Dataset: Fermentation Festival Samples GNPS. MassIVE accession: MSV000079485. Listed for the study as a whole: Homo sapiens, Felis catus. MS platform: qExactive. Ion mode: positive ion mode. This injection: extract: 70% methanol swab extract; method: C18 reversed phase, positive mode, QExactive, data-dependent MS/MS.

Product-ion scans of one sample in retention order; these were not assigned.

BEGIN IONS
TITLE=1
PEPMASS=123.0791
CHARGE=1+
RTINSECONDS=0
105.0339 31
105.0702 4
108.0572 19
123.0800 100
END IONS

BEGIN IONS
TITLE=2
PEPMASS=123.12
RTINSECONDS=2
105.0337 25
108.0572 14
123.1168 100
END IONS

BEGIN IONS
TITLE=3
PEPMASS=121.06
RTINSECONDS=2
103.0544 37
105.0701 100
119.0855 18
END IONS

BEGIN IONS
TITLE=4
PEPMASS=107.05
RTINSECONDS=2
100.0163 1
105.0450 14
105.0702 57
107.0493 100
END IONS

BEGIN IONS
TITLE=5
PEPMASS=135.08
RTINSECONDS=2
105.0701 8
107.0494 13
107.0857 100
109.0647 4
117.0699 4
119.0857 10
135.0804 18
END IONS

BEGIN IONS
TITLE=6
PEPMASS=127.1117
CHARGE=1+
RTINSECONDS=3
109.0283 3
109.0650 34
109.1014 100
127.1117 36
END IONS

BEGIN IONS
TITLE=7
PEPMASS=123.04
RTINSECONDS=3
105.0337 100
105.0450 14
105.0701 15
108.0572 53
END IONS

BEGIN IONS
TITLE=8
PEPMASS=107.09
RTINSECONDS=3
105.0450 21
105.0700 100
END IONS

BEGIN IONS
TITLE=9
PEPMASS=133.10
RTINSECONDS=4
105.0700 100
115.0545 4
131.0851 8
133.1011 85
END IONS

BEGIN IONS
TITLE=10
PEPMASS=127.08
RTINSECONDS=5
109.0287 4
109.0649 27
109.1014 100
END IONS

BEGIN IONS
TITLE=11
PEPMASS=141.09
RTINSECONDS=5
123.0804 33
123.1170 100
124.0349 5
141.0907 43
END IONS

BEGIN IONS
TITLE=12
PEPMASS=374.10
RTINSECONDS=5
199.1754 5
270.9805 5
281.9817 5
286.0091 37
287.0073 44
288.0067 100
333.9918 6
358.0681 12
END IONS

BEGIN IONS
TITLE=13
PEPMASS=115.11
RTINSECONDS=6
115.0392 10
115.0754 100
115.0948 43
115.1114 8
END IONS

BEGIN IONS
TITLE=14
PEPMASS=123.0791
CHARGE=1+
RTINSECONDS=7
105.0338 40
105.0447 6
108.0573 17
121.1010 3
123.0802 100
END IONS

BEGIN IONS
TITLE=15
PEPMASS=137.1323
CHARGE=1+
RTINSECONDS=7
109.0650 19
109.1013 19
119.0490 3
119.0855 2
137.1323 100
END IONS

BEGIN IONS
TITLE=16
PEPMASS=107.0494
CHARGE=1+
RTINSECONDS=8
105.0449 10
105.0701 50
107.0494 100
END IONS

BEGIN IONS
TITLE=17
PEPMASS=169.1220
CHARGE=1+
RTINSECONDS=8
105.0701 5
107.0857 100
109.0651 6
109.1013 25
123.0806 3
123.1169 21
133.1010 8
141.0542 5
151.0755 2
151.1115 36
151.1484 4
169.1217 14
END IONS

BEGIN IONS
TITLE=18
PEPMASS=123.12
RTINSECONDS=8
105.0338 32
105.0700 4
108.0571 13
123.1169 100
END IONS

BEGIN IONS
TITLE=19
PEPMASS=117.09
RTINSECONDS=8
100.2899 10
115.0544 68
117.0913 100
END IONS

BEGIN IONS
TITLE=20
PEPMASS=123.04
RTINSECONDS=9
105.0336 100
105.0701 12
108.0570 51
END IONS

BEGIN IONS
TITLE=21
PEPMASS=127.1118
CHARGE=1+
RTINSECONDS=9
109.0286 8
109.0650 28
109.1014 100
127.1117 26
END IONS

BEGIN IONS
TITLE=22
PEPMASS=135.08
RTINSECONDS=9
105.0700 8
107.0493 14
107.0857 100
109.0647 4
117.0698 3
119.0855 11
135.0803 20
END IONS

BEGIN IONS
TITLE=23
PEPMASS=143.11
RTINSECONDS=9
107.0857 47
125.0596 24
125.0961 85
128.0620 51
143.1063 100
END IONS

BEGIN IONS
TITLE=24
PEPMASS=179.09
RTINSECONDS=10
105.0338 4
109.1011 2
119.0856 5
120.0554 2
123.1167 2
137.0820 100
161.0822 4
161.0958 5
161.1319 4
179.0917 13
END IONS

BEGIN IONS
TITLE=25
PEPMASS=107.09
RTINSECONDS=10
105.0450 32
105.0702 100
END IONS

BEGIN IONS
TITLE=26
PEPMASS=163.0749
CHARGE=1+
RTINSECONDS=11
105.0338 49
105.0702 11
107.0492 3
107.0858 35
117.0698 16
119.0856 3
121.0650 29
121.1011 16
123.0805 6
135.0441 12
135.0803 23
135.1165 19
145.0645 38
145.1007 4
147.0810 6
149.0446 11
163.0751 100
END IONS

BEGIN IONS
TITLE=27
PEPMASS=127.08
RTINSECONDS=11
109.0286 7
109.0649 28
109.1013 100
END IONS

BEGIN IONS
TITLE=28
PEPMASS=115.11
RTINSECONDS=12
115.0394 16
115.0501 8
115.0755 100
115.0944 47
END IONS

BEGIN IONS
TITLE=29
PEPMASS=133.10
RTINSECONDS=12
103.0541 3
105.0701 100
115.0542 4
131.0856 4
133.1011 76
END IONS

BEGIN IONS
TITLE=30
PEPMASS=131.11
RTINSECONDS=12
103.0546 48
103.0757 100
129.0698 14
131.1068 48
END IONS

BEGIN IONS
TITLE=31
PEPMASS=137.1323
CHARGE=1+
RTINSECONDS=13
107.0858 1
109.0650 17
109.1013 14
119.0489 2
137.1323 100
END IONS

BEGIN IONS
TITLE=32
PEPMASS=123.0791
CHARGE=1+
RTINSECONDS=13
105.0336 43
108.0572 19
123.0801 100
END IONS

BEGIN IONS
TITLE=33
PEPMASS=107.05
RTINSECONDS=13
105.0451 12
105.0701 57
107.0493 100
END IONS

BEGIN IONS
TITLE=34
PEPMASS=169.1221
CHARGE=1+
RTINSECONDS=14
105.0702 7
107.0858 100
109.0650 7
109.1013 22
111.0806 2
123.0807 3
123.1169 27
127.0391 2
133.1014 10
141.0544 5
151.1114 41
169.1220 16
END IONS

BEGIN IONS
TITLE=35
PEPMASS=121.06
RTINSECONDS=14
103.0545 44
105.0448 5
105.0701 100
119.0855 15
END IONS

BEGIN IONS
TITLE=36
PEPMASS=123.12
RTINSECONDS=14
105.0337 32
105.0449 8
105.0700 4
108.0578 13
123.1168 100
END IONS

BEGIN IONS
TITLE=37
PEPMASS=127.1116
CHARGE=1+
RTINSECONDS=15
109.0289 3
109.0651 25
109.1014 100
127.1117 29
END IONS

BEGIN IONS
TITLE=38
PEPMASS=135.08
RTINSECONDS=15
105.0702 10
107.0494 12
107.0858 100
109.0650 4
117.0698 4
119.0857 11
135.0804 21
END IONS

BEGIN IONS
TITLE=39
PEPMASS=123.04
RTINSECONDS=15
105.0338 100
105.0702 8
108.0572 41
121.1015 5
END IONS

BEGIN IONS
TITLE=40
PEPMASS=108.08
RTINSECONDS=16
106.0733 24
108.0810 100
END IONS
